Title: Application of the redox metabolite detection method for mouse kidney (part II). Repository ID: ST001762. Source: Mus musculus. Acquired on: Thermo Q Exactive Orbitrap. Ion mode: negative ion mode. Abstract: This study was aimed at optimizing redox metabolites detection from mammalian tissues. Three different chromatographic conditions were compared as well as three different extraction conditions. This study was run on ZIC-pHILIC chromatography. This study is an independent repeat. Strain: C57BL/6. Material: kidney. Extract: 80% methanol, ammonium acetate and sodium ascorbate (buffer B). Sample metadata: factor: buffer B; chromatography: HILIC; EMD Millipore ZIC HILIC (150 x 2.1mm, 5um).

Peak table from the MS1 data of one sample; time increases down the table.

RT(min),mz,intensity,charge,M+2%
4.63,160.044,2.8e5,-,-
4.63,185.057,8.5e4,-,-
4.63,162.023,8.1e4,-,-
4.65,105.936,2.6e5,-,-
4.65,206.029,1.9e5,-,-
4.65,164.058,1.5e5,-,-
4.65,251.079,1.0e5,-,-
4.65,223.028,7.0e4,-,-
4.68,415.100,4.5e5,-,-
4.68,127.040,2.1e5,-,-
4.68,231.044,2.0e5,-,-
4.68,417.097,1.5e5,-,-
4.68,168.014,1.5e5,-,-
4.68,167.021,1.2e5,-,-
4.68,262.058,1.1e5,-,-
4.68,190.072,9.8e4,-,-
4.68,108.046,8.1e4,-,-
4.68,327.024,7.5e4,-,-
4.68,154.947,7.0e4,-,-
4.70,182.026,8.8e4,-,-
4.70,239.067,7.8e4,-,-
4.70,411.153,7.5e4,-,-
4.70,412.184,7.1e4,-,-
4.72,434.088,1.6e5,-,-
4.73,410.088,4.2e5,-,-
4.73,213.041,2.6e5,-,-
4.73,96.985,1.1e5,-,-
4.73,450.099,8.5e4,-,-
4.73,207.139,8.2e4,-,-
4.75,416.093,6.8e5,-,-
4.75,202.036,7.0e5,1,-
4.75,90.971,1.4e5,-,-
4.75,269.067,1.0e5,-,-
4.75,180.034,9.4e4,-,-
4.75,110.025,9.4e4,-,-
4.75,142.051,9.1e4,-,-
4.75,94.984,7.2e4,-,-
4.78,196.029,4.5e5,-,-
4.78,436.079,9.0e4,-,-
4.78,113.055,8.6e4,-,-
4.80,307.062,6.7e5,1,-
4.80,186.041,5.1e5,-,-
4.80,115.004,4.1e5,-,-
4.80,433.104,4.0e5,1,-
4.80,239.140,1.6e5,-,-
4.80,422.088,1.2e5,1,56
4.80,505.125,8.5e4,-,-
4.82,107.934,1.5e5,-,-
4.82,111.023,1.5e5,-,-
4.82,179.059,1.2e5,-,-
4.82,98.025,1.2e5,-,-
4.82,348.069,1.1e5,-,-
4.82,658.168,1.1e5,-,-
4.82,481.194,7.5e4,-,-
4.85,111.016,2.1e5,-,-
4.85,263.023,1.9e5,-,-
4.85,158.127,1.0e5,-,-
4.85,296.100,9.8e4,-,-
4.85,359.125,9.3e4,-,-
4.85,270.135,8.5e4,-,-
4.85,133.087,8.4e4,-,-
4.85,169.087,7.7e4,-,-
4.85,163.062,7.4e4,-,-
4.87,305.037,4.5e5,-,-
4.87,462.083,3.1e5,-,-
4.87,309.034,2.3e5,1,-
4.87,446.106,1.5e5,1,-
4.87,425.014,1.4e5,1,-
4.87,371.009,1.3e5,1,-
4.87,489.136,1.1e5,-,-
4.87,494.123,8.5e4,-,-
4.87,289.068,8.4e4,-,-
4.87,480.093,7.9e4,-,-
4.87,569.255,7.1e4,-,-
4.90,281.018,4.5e5,1,-
4.90,411.123,3.1e5,1,-
4.90,495.118,3.0e5,1,-
4.90,435.090,2.2e5,1,-
4.90,287.070,1.4e5,-,-
4.90,241.145,9.0e4,-,-
4.90,145.123,8.1e4,-,-
4.90,303.029,7.3e4,-,-
4.92,96.978,4.0e5,-,-
4.92,281.036,3.9e5,-,-
4.92,112.017,3.2e5,-,-
4.92,509.114,2.5e5,1,-
4.92,188.057,1.1e5,-,-
4.92,337.076,1.1e5,-,-
4.92,299.020,1.0e5,-,-
4.92,509.218,9.5e4,-,-
4.92,418.169,9.2e4,-,-
4.92,591.107,8.7e4,1,-
4.92,200.174,8.2e4,-,-
4.92,294.135,8.0e4,-,-
4.92,236.005,7.1e4,-,-
4.95,327.045,2.2e5,-,-
4.95,147.045,2.1e5,-,-
4.95,113.024,2.1e5,-,-
4.95,444.110,1.8e5,-,-
4.95,337.151,1.2e5,-,-
4.95,525.088,1.0e5,1,-
4.95,203.104,9.4e4,-,-
4.95,381.007,7.6e4,-,-
4.95,464.116,7.0e4,-,-
4.97,95.980,5.3e5,-,-
4.97,488.135,4.7e5,-,-
4.97,328.046,2.5e5,-,-
4.97,463.085,2.2e5,1,25
4.97,531.096,1.5e5,-,-
4.97,200.061,1.1e5,-,-
4.97,253.131,9.6e4,-,-
4.97,365.047,9.3e4,-,-
4.97,125.900,8.9e4,-,-
4.97,267.387,8.8e4,-,-
4.97,219.045,8.2e4,-,-
4.97,174.041,7.2e4,-,-
5.00,336.073,6.0e5,-,-
5.00,201.058,4.0e5,-,-
5.00,404.132,2.6e5,1,-
5.00,324.094,2.5e5,1,-
5.00,250.039,2.4e5,-,-
5.00,321.011,1.9e5,-,-
5.00,88.004,1.4e5,-,-
5.00,431.587,1.2e5,-,-
5.00,481.095,7.7e4,-,-
5.00,96.009,7.7e4,-,-
5.00,386.983,7.1e4,-,-
5.02,341.080,6.0e5,-,-
5.02,333.094,4.4e5,1,-
5.02,250.057,2.2e5,-,-
5.02,111.024,1.7e5,-,-
5.02,427.118,1.2e5,-,-
5.02,133.087,1.1e5,-,-
5.02,423.065,1.1e5,-,-
5.02,377.084,1.0e5,-,-
5.02,244.986,8.8e4,-,-
5.02,306.040,7.2e4,-,-
5.05,245.078,4.2e5,-,-
5.05,255.032,1.9e5,-,-
5.05,89.046,1.9e5,-,-
5.05,221.020,1.8e5,-,-
5.05,340.084,1.4e5,-,-
5.05,555.239,1.1e5,-,-
5.05,446.094,1.0e5,-,-
5.05,224.083,8.7e4,-,-
5.07,401.083,3.3e5,1,-
5.07,344.036,3.2e5,-,-
5.07,200.041,2.7e5,-,-
5.07,280.207,1.0e5,-,-
5.07,407.096,8.3e4,-,-
5.07,337.151,8.3e4,-,-
5.07,342.084,7.8e4,-,-
5.07,231.032,7.6e4,-,-
5.07,266.151,7.5e4,-,-
5.10,445.094,6.6e5,-,-
5.10,254.221,1.2e5,-,-
5.10,314.197,1.2e5,1,-
5.10,445.046,1.0e5,-,-
5.10,246.081,9.8e4,-,-
5.10,289.140,9.5e4,-,-
5.10,339.051,9.0e4,-,-
5.10,374.078,8.7e4,-,-
5.10,481.095,8.5e4,-,-
5.12,264.160,2.0e5,-,-
5.12,437.068,1.8e5,-,-
5.12,320.092,1.6e5,-,-
5.12,406.093,1.4e5,-,-
5.14,373.042,1.6e5,-,-
5.14,361.075,1.5e5,-,-
5.14,232.925,1.3e5,-,-
5.14,326.188,1.2e5,-,-
5.14,221.155,1.0e5,-,-
5.14,223.028,9.5e4,-,-
5.14,251.103,9.4e4,-,-
5.14,225.962,9.0e4,-,-
5.14,263.022,8.6e4,-,-
5.14,465.089,8.5e4,-,-
5.14,348.069,7.7e4,-,-
5.14,438.116,7.5e4,-,-
5.14,333.058,7.1e4,-,-
5.17,90.031,2.5e5,-,-
5.17,88.004,2.1e5,-,-
5.17,255.032,2.0e5,-,-
5.17,221.020,2.0e5,-,-
5.17,192.998,1.8e5,-,-
5.17,459.600,1.4e5,-,-
5.17,228.205,1.2e5,-,-
5.17,357.058,1.2e5,-,-
5.17,417.057,9.6e4,-,-
5.17,261.055,8.8e4,-,-
5.17,224.083,8.7e4,-,-
5.17,377.083,8.0e4,-,-
5.19,103.999,3.2e5,-,-
5.19,185.112,2.4e5,-,-
5.19,236.999,1.1e5,-,-
5.19,254.221,9.5e4,-,-
5.19,239.060,9.4e4,-,-
5.19,286.063,8.1e4,-,-
5.22,124.004,6.1e5,-,-
5.22,288.986,5.3e5,-,-
